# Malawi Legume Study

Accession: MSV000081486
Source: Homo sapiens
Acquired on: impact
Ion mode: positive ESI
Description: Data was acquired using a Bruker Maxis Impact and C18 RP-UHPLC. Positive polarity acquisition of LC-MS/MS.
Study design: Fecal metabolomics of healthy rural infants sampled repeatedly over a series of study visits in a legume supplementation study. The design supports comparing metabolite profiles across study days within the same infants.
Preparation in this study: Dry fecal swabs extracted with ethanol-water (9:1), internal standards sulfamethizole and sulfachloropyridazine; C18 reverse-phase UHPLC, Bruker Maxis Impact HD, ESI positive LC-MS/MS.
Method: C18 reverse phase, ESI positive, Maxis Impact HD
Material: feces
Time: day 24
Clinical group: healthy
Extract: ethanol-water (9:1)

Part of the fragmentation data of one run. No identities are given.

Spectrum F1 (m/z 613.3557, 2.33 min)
mass  int
197.124  1598
199.112  1929
200.110  1212
298.182  1157
298.201  992
299.110  1102
299.189  1102
361.704  937
369.266  1377
388.049  1102
397.242  2314
398.244  1983
440.309  937
444.197  992
469.216  992
481.223  992
611.258  1019
613.354  9999

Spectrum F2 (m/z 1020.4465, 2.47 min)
mass  int
213.124  3852
371.188  1117
486.201  882
504.241  1206
539.862  1000
560.873  1088
574.501  970
582.220  1059
605.253  1765
618.971  1382
654.297  1500
668.359  882
671.315  2971
695.508  912
866.691  882
874.399  1442
963.694  882
1020.447  9999

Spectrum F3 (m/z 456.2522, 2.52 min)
mass  int
135.048  699
140.068  1341
147.046  1096
163.040  1664
206.117  2174
222.112  2174
223.141  1267
235.108  1020
277.192  680
293.183  2268
294.218  4082
295.226  926
310.213  1929
316.659  699
333.231  662
394.949  643
432.908  643
456.254  9999

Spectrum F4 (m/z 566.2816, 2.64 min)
mass  int
132.099  1945
176.976  2500
184.080  2639
186.069  2292
243.950  2152
295.032  2014
307.048  2223
333.026  2431
429.115  2014
466.016  2083
485.030  2571
502.152  2083
515.727  2431
534.229  2362
560.003  2014
564.292  2014
564.497  2708
566.274  9999

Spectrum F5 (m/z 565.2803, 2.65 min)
mass  int
197.116  801
216.152  801
221.079  833
255.025  865
258.118  833
281.113  801
284.006  929
299.175  994
315.381  929
324.385  801
367.135  865
367.252  1122
391.078  929
452.363  1122
461.099  833
483.591  897
556.553  897
565.282  9999

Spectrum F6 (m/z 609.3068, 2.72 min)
mass  int
120.084  554
140.071  696
167.053  554
172.110  661
255.158  661
279.916  625
438.508  1161
440.460  750
446.523  696
481.026  554
516.831  696
532.573  643
547.096  518
556.149  589
567.594  750
580.322  750
597.149  661
609.314  9999

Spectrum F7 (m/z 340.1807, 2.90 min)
mass  int
137.007  1006
163.081  906
177.128  1074
191.109  806
194.947  806
227.182  906
229.156  939
233.054  1040
271.020  939
279.122  1040
285.133  1913
290.055  1778
323.104  906
331.101  839
338.109  4965
338.175  872
338.201  839
340.181  9999

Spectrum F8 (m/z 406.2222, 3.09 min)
mass  int
104.044  842
133.090  1184
136.015  868
144.077  895
179.095  973
182.119  1526
242.121  1131
243.087  842
257.939  1105
262.033  868
288.163  842
345.120  921
373.952  947
375.942  1105
386.199  868
396.284  868
403.712  947
406.219  9999

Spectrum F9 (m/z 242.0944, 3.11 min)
mass  int
115.053  733
122.016  939
137.062  2199
139.975  733
145.091  909
166.079  879
172.030  939
173.051  792
174.046  997
177.061  792
179.001  1466
197.015  2170
206.063  939
210.071  762
215.017  1056
225.154  968
229.087  850
242.096  9999

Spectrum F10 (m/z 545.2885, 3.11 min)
mass  int
133.088  1183
226.103  1036
307.164  1420
314.881  1006
353.198  976
374.032  976
377.993  1095
387.993  1006
397.451  976
425.796  976
453.405  1006
457.962  1390
466.952  1598
468.503  1036
474.370  1153
491.249  1036
543.296  2041
545.290  9999

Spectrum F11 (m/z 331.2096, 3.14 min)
mass  int
149.063  3044
154.940  895
163.996  806
182.081  1015
186.057  776
251.100  895
263.067  806
263.115  1045
268.996  835
270.909  985
278.025  1164
285.114  806
286.099  925
287.031  955
298.080  1045
323.867  776
329.200  1642
331.213  9999

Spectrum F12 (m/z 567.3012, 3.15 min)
mass  int
177.114  768
195.117  1820
215.126  811
287.205  899
291.180  789
316.843  768
349.343  833
356.934  789
379.145  768
393.150  943
399.965  811
424.967  965
482.077  965
564.095  855
564.285  1316
564.790  1864
565.298  1448
567.299  9999

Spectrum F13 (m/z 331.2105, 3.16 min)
mass  int
149.059  2204
164.923  645
167.070  726
170.099  779
187.113  672
193.156  860
204.122  672
229.096  699
239.231  645
248.999  968
283.913  860
294.938  752
299.917  779
313.123  672
318.981  806
329.108  779
329.206  1505
331.211  9999

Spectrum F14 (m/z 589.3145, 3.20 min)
mass  int
89.059  558
187.139  649
207.073  540
251.097  685
271.046  666
276.139  612
379.103  576
384.072  612
386.926  576
423.992  558
460.470  630
526.478  558
570.358  630
578.815  757
579.316  738
586.308  1946
586.806  1964
589.315  9999

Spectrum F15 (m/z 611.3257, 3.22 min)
mass  int
114.081  984
133.086  1587
165.094  1016
189.049  1618
208.027  1047
329.124  1111
410.977  1111
417.206  984
467.257  1016
513.787  1365
563.672  1016
600.340  1111
607.883  1016
608.314  1968
608.816  2602
609.164  1174
609.319  1206
611.327  9999

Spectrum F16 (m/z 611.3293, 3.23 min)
mass  int
89.063  1597
217.105  992
251.083  936
271.116  881
305.179  2121
371.165  1102
399.904  909
419.948  1046
434.063  992
459.708  1184
493.211  992
576.086  1074
596.058  992
608.309  3937
608.821  1846
609.316  1019
609.817  1460
611.325  9999

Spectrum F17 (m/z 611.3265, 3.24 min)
mass  int
198.031  463
203.076  572
293.173  490
318.174  763
327.839  518
357.105  490
405.795  545
446.694  531
516.791  599
563.021  518
581.521  695
592.115  463
600.341  2220
600.830  668
608.255  586
608.318  2193
608.811  1103
611.329  9999

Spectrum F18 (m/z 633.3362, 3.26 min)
mass  int
89.060  1384
133.088  1798
135.089  661
137.060  682
328.360  702
340.122  847
346.237  1033
368.243  702
482.664  661
491.870  950
540.013  682
553.010  661
567.607  682
622.880  1509
630.327  3884
630.823  1363
631.337  1611
633.339  9999

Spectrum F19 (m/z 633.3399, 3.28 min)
mass  int
175.100  1423
177.106  2236
261.994  1586
283.188  1626
309.196  1463
310.051  1423
342.701  1423
405.148  1544
437.009  1341
444.943  1463
475.283  1910
545.244  1544
630.328  4836
630.835  2763
631.269  1626
631.325  2561
631.367  2114
633.341  9999

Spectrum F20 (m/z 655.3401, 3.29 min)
mass  int
85.102  3978
109.103  3365
173.144  3673
197.114  5000
223.071  3876
277.104  5917
296.970  3469
392.367  3469
398.126  3774
408.963  3365
429.004  3365
476.383  3365
506.601  3876
609.296  4692
644.356  7549
652.344  9999
652.847  8670
653.378  4796

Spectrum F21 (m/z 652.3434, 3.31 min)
mass  int
133.089  9999
177.116  3247
228.093  3161
267.175  4870
277.195  2734
337.105  7519
380.806  2905
387.188  2820
437.232  4357
454.978  3332
554.202  2905
576.640  3161
614.252  2820
627.150  2905
627.406  3076
630.830  3076
645.364  3161
652.344  9315

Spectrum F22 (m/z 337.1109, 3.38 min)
mass  int
91.054  485
130.074  589
132.166  572
147.068  554
199.148  381
201.000  572
234.837  399
237.037  468
247.091  572
261.155  433
265.090  399
275.091  554
277.101  399
302.010  520
313.199  399
314.212  1057
331.221  503
337.107  9999

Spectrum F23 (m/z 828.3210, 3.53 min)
mass  int
124.076  783
179.098  655
180.103  9999
181.108  1603
212.127  892
301.158  2932
303.167  2221
304.179  729
314.904  619
403.096  1221
526.164  783
538.083  619
562.682  747
601.623  619
615.674  619
619.132  692
732.401  638
828.329  1329

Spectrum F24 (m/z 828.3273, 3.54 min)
mass  int
162.092  1203
180.105  9999
181.105  1605
238.116  1019
299.151  987
301.156  7655
302.161  3642
303.128  987
303.169  5029
304.180  2098
403.097  1666
526.167  1914
527.161  1235
528.182  4785
529.185  1882
596.054  1080
613.006  1019
828.325  2993

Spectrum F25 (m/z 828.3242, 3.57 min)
mass  int
180.102  9999
181.104  669
269.027  554
301.154  1321
302.153  701
303.173  3686
304.159  929
403.104  897
404.107  1044
438.008  636
509.506  652
526.171  1451
527.175  636
528.170  946
610.750  620
611.412  554
759.132  571
828.325  881

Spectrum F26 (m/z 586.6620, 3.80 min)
mass  int
211.124  482
282.151  280
331.169  216
343.166  9999
344.174  1390
463.210  310
464.220  771
465.224  452
467.251  285
584.651  472
586.665  702

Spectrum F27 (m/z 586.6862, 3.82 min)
mass  int
80.052  258
89.058  415
136.079  473
177.112  437
199.125  251
221.141  251
343.167  9999
344.164  1583
345.173  294
384.149  244
424.197  244
450.209  251
464.215  716
465.228  602
466.235  279
467.237  351
507.023  251
525.286  287

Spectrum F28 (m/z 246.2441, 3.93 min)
mass  int
106.080  341
112.033  236
131.003  407
155.110  407
174.993  407
177.022  315
181.123  236
183.039  302
186.050  262
199.990  289
215.021  236
222.984  276
224.955  433
228.235  1023
229.124  315
235.081  315
237.030  696
246.246  9999

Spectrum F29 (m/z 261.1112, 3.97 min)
mass  int
84.959  584
130.977  660
133.101  660
137.961  482
173.037  635
177.009  660
177.059  584
183.106  762
210.112  1015
214.934  1193
215.021  685
217.179  431
240.916  660
243.100  609
251.107  812
251.928  431
252.110  558
261.112  9999

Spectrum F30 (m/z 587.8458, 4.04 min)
mass  int
80.055  1332
89.060  3520
102.072  993
133.087  4333
146.093  1038
177.114  4445
199.098  970
221.122  2573
221.139  1919
243.154  1106
254.145  1760
276.147  1422
343.167  9999
344.172  1828
346.185  1625
421.232  1106
464.217  1670
465.219  1941

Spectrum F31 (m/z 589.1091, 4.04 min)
mass  int
80.054  2158
89.060  7821
102.070  1551
133.087  7587
146.093  2293
155.099  1922
166.088  1180
168.108  1366
177.112  3996
221.142  1500
343.167  9999
344.170  2496
346.191  1467
348.209  1618
462.203  1400
464.225  2361
465.227  2934
587.289  5346

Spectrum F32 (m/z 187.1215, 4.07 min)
mass  int
98.985  1126
100.933  990
102.974  853
105.939  614
109.026  853
121.019  853
159.013  716
163.119  546
163.934  546
163.997  751
181.010  853
181.125  1399
181.950  785
181.973  887
185.056  1160
187.120  9999

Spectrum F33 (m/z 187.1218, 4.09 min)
mass  int
86.031  704
98.988  623
100.992  569
118.948  948
124.965  704
128.953  1084
145.101  596
159.006  759
161.947  704
163.003  623
163.118  922
163.944  975
167.949  704
178.049  732
181.947  1273
182.038  732
183.129  704
187.120  9999

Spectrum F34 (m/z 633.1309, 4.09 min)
mass  int
80.054  2429
80.993  1483
87.041  2610
89.058  7670
102.069  2583
124.081  3811
133.086  9999
134.090  1816
144.076  1714
146.095  3349
155.100  1586
168.109  3069
177.113  8310
188.103  1739
199.127  2174
221.138  5039
233.787  1534
353.218  1380

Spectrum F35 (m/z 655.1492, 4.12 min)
mass  int
80.054  1276
87.045  2193
89.060  9999
102.067  2193
117.089  1964
124.083  4260
133.087  5893
139.063  1199
144.073  1352
155.101  3061
166.087  1479
177.113  5458
199.124  2219
220.128  1224
221.135  2270
228.054  1276
243.154  1683
265.175  1683

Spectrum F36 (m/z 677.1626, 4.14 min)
mass  int
80.053  2279
87.042  4880
89.059  8232
102.067  5200
117.090  1983
124.081  2413
133.086  9999
134.090  1421
155.101  2922
168.112  2949
177.114  6620
190.121  2225
199.129  3513
210.115  1876
221.138  3405
243.155  1903
571.325  1421
675.629  2145

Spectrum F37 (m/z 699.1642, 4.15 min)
mass  int
87.043  1793
89.060  8290
102.068  3835
124.080  2907
133.087  9999
155.099  4021
157.088  1196
177.113  5981
178.117  1361
190.112  1196
199.129  1526
210.122  2247
221.134  2165
232.135  1319
243.153  1814
287.183  2226
573.341  1670
697.654  1484

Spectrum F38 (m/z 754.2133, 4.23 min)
mass  int
87.042  2318
89.059  3410
102.066  2218
103.072  1258
124.083  4899
133.086  9999
146.095  5297
155.101  2915
177.114  7616
189.049  1523
199.127  2285
207.052  1556
221.142  4436
243.159  1987
285.851  1987
482.232  1390
530.320  1291
625.741  1523

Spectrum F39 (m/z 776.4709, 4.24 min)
mass  int
87.045  1059
89.058  5283
133.086  9999
146.096  776
155.101  1522
175.101  1268
177.111  6894
190.120  1359
199.127  1493
221.137  1896
232.134  925
243.153  1194
263.842  895
265.171  2209
301.197  835
441.260  835
774.427  851
774.699  1448

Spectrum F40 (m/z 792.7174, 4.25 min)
mass  int
87.045  1528
89.062  5800
111.073  1606
113.059  1348
124.082  3291
133.086  9999
144.079  1787
157.088  1606
177.113  3523
190.118  2228
199.123  1865
210.116  2149
221.136  3549
265.140  2098
265.165  3264
276.162  2280
302.103  1399
389.894  1710

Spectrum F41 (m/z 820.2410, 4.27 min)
mass  int
80.055  1036
87.042  1363
89.059  3818
102.068  2046
117.091  824
124.081  1673
133.085  9999
155.101  1089
166.091  797
168.106  1390
177.111  2656
190.119  1267
199.126  1089
212.134  1355
221.139  2196
243.150  1567
265.167  877
353.213  1001

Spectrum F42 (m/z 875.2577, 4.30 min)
mass  int
87.041  1545
89.060  6835
113.062  1224
117.089  2658
124.081  1842
133.086  9999
134.088  1113
146.095  964
155.099  976
168.107  976
177.111  4770
199.124  1570
221.141  3894
243.155  1731
265.168  1929
309.188  1113
441.266  1224
875.246  1990

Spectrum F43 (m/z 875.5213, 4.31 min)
mass  int
87.041  1755
89.058  6533
102.067  5566
117.089  2441
124.083  5097
133.085  9999
144.077  1263
146.094  1712
155.101  1820
168.109  1777
175.096  1157
177.110  8627
178.116  3747
190.121  2484
199.126  2656
221.136  3169
243.151  2954
265.163  3769

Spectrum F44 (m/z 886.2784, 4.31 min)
mass  int
89.058  7123
102.067  3269
117.094  1786
124.081  2593
131.067  1852
133.084  8886
155.094  1155
177.113  9999
190.114  1198
199.124  1525
212.133  2201
221.140  5771
243.150  4074
265.169  6576
285.838  1351
287.168  2331
309.185  2201
441.287  1285

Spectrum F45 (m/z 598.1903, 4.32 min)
mass  int
80.054  2063
87.043  1809
89.058  7421
102.067  3745
124.080  4553
131.069  854
133.085  9999
146.092  4043
155.098  2946
166.089  1089
168.106  2131
177.110  6650
188.101  1213
190.118  927
199.123  1996
221.137  2683
243.148  925
265.162  841

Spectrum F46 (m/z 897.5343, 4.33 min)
mass  int
87.043  1242
89.060  4807
102.070  1161
124.082  2057
131.068  1752
133.083  9999
155.097  1141
168.107  2566
175.093  1731
177.111  4399
178.116  1914
221.137  3278
234.145  1141
243.149  3606
265.161  2484
405.199  1344
895.263  1242
897.532  1323

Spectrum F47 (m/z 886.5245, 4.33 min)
mass  int
87.043  1456
89.061  2912
124.082  2888
133.085  9999
175.097  1869
177.112  5292
199.120  2063
219.125  971
221.132  1771
243.149  1311
251.078  1238
265.164  1844
279.841  1044
298.124  1044
351.221  1505
564.662  1626
883.994  1311
884.983  1432

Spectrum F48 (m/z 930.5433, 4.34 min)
mass  int
89.056  4936
113.057  3176
117.091  2107
124.079  1478
131.067  2578
133.081  6318
175.095  2264
177.052  1257
177.110  9999
201.108  1510
221.135  3081
243.152  3584
254.140  1792
327.185  1383
529.306  1446
777.425  1383
928.781  2326
929.028  1981

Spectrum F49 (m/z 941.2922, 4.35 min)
mass  int
89.058  5497
133.083  9999
134.085  1324
146.093  3576
148.050  1324
166.084  1390
175.094  2384
177.111  5629
199.126  2185
219.119  1556
221.137  3376
243.145  2285
254.141  1887
283.170  1622
418.706  1423
573.312  1788
647.838  1457
939.776  2119

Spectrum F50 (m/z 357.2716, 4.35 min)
mass  int
133.096  1985
145.102  742
163.144  1577
175.144  779
177.156  853
187.150  965
201.161  1781
215.174  779
216.177  1335
221.150  909
223.156  705
229.191  798
247.161  705
318.095  668
320.077  742
339.266  946
355.255  723
357.271  9999

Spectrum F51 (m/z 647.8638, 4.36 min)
mass  int
80.052  1422
87.041  1715
89.057  9999
102.065  2342
117.089  1033
124.078  3589
133.083  8446
144.074  934
146.092  2164
155.097  1461
166.087  1276
168.104  1629
177.109  6367
188.098  1304
199.122  1096
210.112  1100
221.135  2324
232.126  1510

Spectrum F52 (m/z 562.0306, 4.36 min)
mass  int
80.053  2671
87.041  1515
89.057  9145
102.065  4624
117.089  1034
124.079  4621
133.083  9999
144.075  2383
146.091  4753
155.096  3076
166.086  2213
168.103  1300
177.109  6650
188.100  1603
190.117  1077
199.119  1533
221.135  2331
232.124  1070

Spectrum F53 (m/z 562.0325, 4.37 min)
mass  int
80.052  2876
87.042  1459
89.057  9267
102.065  4565
117.088  818
124.078  4353
133.083  9999
134.086  895
144.074  1101
146.090  3169
155.096  1754
166.086  1118
168.103  1954
177.108  5546
188.100  1180
199.121  1297
210.113  865
221.133  2181

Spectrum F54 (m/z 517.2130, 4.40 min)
mass  int
80.052  3066
87.041  2295
89.058  9999
102.065  4687
111.069  1139
124.079  6835
133.083  9696
142.938  2793
146.094  1380
155.097  1220
166.087  1091
177.111  4365
188.100  1525
199.122  1300
219.116  915
235.791  899
283.179  963
517.211  3466

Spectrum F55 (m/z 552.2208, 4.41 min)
mass  int
80.054  2795
89.058  4206
102.067  2729
124.075  1352
133.085  6015
146.092  1067
155.097  1182
177.110  2176
221.134  1875
395.218  1279
413.232  3725
414.229  1141
431.240  2053
493.184  1752
511.195  2942
529.204  9999
530.212  3147
531.211  1385

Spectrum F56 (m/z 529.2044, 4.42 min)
mass  int
80.053  4570
87.043  2004
89.058  9999
102.064  4548
124.080  5112
131.069  1182
133.084  8617
139.049  1162
144.077  1383
146.089  4167
155.095  1082
166.090  2544
168.104  3967
177.107  3286
188.105  1683
199.121  1723
210.115  1122
371.218  1583

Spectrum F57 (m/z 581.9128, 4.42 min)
mass  int
80.053  2805
87.043  2203
89.058  5634
102.065  4121
117.088  962
124.079  3757
133.083  9999
134.090  904
144.073  748
146.092  2673
155.096  2854
168.106  2442
175.093  880
177.110  4729
190.114  1135
199.122  1859
210.116  1118
221.135  2385

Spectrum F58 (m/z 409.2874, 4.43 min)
mass  int
109.099  745
145.100  1187
147.115  1086
159.115  1157
161.132  2505
173.128  684
177.126  664
187.141  624
199.149  1197
207.133  684
213.159  1257
263.205  583
319.237  654
337.250  1871
355.259  9999
356.262  2002
373.268  6850
374.272  1267

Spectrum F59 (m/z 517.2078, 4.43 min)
mass  int
87.039  1000
89.058  3798
102.061  1257
124.080  1057
133.085  4399
142.936  9999
146.092  1200
166.086  1371
177.109  1886
199.110  943
221.987  914
306.147  914
314.764  1114
327.199  1086
413.368  1200
515.304  1086
515.546  1200
517.207  2656

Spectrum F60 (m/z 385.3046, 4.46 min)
mass  int
107.082  1846
119.085  1666
129.088  1548
133.090  1428
135.120  1488
145.097  1250
146.103  1190
147.114  1666
173.132  1935
176.989  1220
213.160  1339
229.194  2500
235.160  1131
349.287  1517
367.294  2173
368.290  1310
383.320  1369
385.305  9999

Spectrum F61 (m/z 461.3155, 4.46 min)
mass  int
151.095  563
154.935  600
177.104  525
214.957  600
221.133  713
230.136  563
235.990  657
295.179  544
341.960  713
348.961  657
371.039  769
404.068  638
407.177  563
430.066  563
454.253  563
458.309  826
459.281  619
461.317  9999

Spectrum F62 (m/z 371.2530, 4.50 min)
mass  int
109.098  282
161.127  388
183.110  485
229.154  318
241.157  371
245.149  565
250.936  344
253.135  291
291.859  424
323.201  388
335.228  380
349.235  353
353.242  1306
354.251  380
357.308  318
360.002  565
365.025  300
371.250  9999

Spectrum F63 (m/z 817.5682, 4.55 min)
mass  int
199.146  232
213.162  382
227.141  207
227.177  256
245.151  404
247.167  252
254.200  239
337.249  425
355.258  9999
356.262  2519
357.265  366
373.268  5502
374.272  1577
375.275  238
391.277  493
799.559  744
800.565  354
817.567  2351

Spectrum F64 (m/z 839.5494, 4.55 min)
mass  int
355.258  972
356.262  585
373.269  456
374.272  248
431.270  9999
432.273  2387
433.278  406
447.239  207
449.281  720
465.248  334
632.403  420
632.909  214
633.410  214
839.549  1920

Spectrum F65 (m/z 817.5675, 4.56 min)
mass  int
159.116  343
199.144  319
213.161  419
227.143  313
227.178  249
245.151  331
254.200  305
319.234  248
337.246  381
355.258  9999
356.262  2702
357.268  471
373.268  5605
374.271  1282
391.283  597
799.565  533
800.551  319
817.566  1957

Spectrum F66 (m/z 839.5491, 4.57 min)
mass  int
355.260  823
356.259  561
373.268  271
374.266  376
431.270  9999
432.273  2386
433.275  713
449.277  539
450.283  208
465.249  376
632.403  389
632.898  349
819.570  277
839.552  2171

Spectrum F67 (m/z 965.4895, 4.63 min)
mass  int
229.020  936
290.159  1032
331.095  1581
357.265  1322
371.087  1064
445.116  1225
450.987  968
467.235  1000
507.129  3095
508.120  1258
551.280  936
599.809  1032
682.347  1032
767.568  968
833.011  968
836.098  1064
864.480  936
965.491  9999

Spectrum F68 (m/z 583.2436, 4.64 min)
mass  int
80.054  1140
89.058  1238
211.761  1075
269.139  1238
297.120  8827
298.121  3061
299.131  1400
425.220  1108
447.215  1205
448.238  1172
465.225  1498
500.029  1140
534.996  1140
548.932  1205
555.228  1140
569.608  1205
570.104  1564
583.246  9999

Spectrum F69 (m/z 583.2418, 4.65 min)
mass  int
89.056  1161
133.087  1246
146.091  1360
177.111  935
178.058  991
199.089  935
210.110  1473
238.110  1587
239.112  1529
269.120  1020
281.894  963
285.118  1048
297.123  5043
299.134  1020
499.207  1020
506.150  1020
553.063  1020
583.243  9999

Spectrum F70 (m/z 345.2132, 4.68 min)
mass  int
146.053  1243
147.053  749
200.103  548
205.060  548
206.071  658
216.064  731
219.076  1334
223.174  1078
239.819  585
240.235  1426
277.883  640
284.195  804
285.034  676
285.190  3108
286.207  1152
301.862  603
305.115  731
345.213  9999

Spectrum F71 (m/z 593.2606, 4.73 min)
mass  int
164.070  1817
180.100  9999
181.109  977
235.795  795
301.151  3340
302.153  1273
303.164  6523
304.167  1409
343.167  3181
344.162  1841
346.177  1091
466.214  864
468.241  3022
524.993  864
533.980  818
540.903  841
555.310  818
591.309  2181

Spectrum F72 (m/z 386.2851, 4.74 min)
mass  int
83.090  565
85.027  1062
95.082  672
109.098  806
135.013  497
135.114  430
139.047  484
144.100  659
165.160  538
226.186  511
277.212  417
302.953  417
323.000  430
355.964  417
366.094  484
373.148  457
384.263  484
386.285  9999

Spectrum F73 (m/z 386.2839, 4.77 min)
mass  int
83.084  438
85.026  875
102.969  438
123.114  1094
144.101  1110
157.010  422
165.161  781
182.129  453
183.132  500
183.174  890
259.851  453
279.987  516
309.196  516
340.022  484
354.427  422
366.023  453
384.263  422
386.285  9999

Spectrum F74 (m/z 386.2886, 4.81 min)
mass  int
85.027  612
95.081  518
109.099  1506
116.995  612
144.103  847
145.050  1012
149.130  565
177.007  494
204.995  988
213.102  659
269.098  659
328.913  823
336.419  588
337.053  682
353.213  1623
361.242  753
384.205  776
386.285  9999
